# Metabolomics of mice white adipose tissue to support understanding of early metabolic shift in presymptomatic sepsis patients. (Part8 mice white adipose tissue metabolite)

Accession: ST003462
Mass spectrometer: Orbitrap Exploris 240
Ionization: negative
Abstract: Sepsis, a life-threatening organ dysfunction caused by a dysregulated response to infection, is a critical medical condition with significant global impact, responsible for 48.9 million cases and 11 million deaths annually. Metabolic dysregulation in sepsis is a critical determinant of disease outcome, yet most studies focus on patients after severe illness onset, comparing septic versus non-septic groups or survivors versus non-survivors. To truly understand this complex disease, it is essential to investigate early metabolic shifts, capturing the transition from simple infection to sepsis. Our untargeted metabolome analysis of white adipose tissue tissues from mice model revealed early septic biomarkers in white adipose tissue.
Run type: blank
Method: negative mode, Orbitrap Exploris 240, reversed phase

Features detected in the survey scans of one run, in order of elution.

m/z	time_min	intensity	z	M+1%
602.765	14.79	2.7e4	-	-
100.953	14.80	3.4e4	-	-
123.911	14.80	3.0e4	-	-
191.937	14.80	2.8e4	-	-
343.893	14.80	2.6e4	-	-
598.854	14.81	3.0e4	-	-
324.908	14.81	2.8e4	-	-
388.890	14.81	2.8e4	-	-
790.696	14.82	3.4e4	-	-
744.785	14.82	3.2e4	-	-
130.984	14.82	3.0e4	-	-
591.762	14.82	2.8e4	-	-
236.879	14.82	2.5e4	-	-
466.796	14.82	2.5e4	-	-
133.904	14.85	3.8e4	-	-
305.910	14.85	3.3e4	-	-
191.842	14.85	2.9e4	-	-
256.921	14.85	2.7e4	-	-
290.890	14.86	2.5e4	-	-
219.950	14.87	1.1e5	-	-
355.849	14.87	4.3e4	-	-
178.949	14.87	3.0e4	-	-
348.839	14.87	2.9e4	-	-
330.899	14.88	3.2e4	-	-
130.940	14.88	3.0e4	-	-
455.787	14.88	2.9e4	-	-
237.959	14.88	2.8e4	-	-
248.922	14.88	2.6e4	-	-
214.880	14.89	2.5e4	-	-
261.900	14.89	2.5e4	-	-
445.832	14.90	3.0e4	-	-
678.797	14.91	3.6e4	-	-
173.876	14.91	3.2e4	-	-
692.742	14.91	2.8e4	-	-
171.947	14.93	3.8e4	-	-
165.894	14.93	3.6e4	-	-
102.942	14.93	2.8e4	-	-
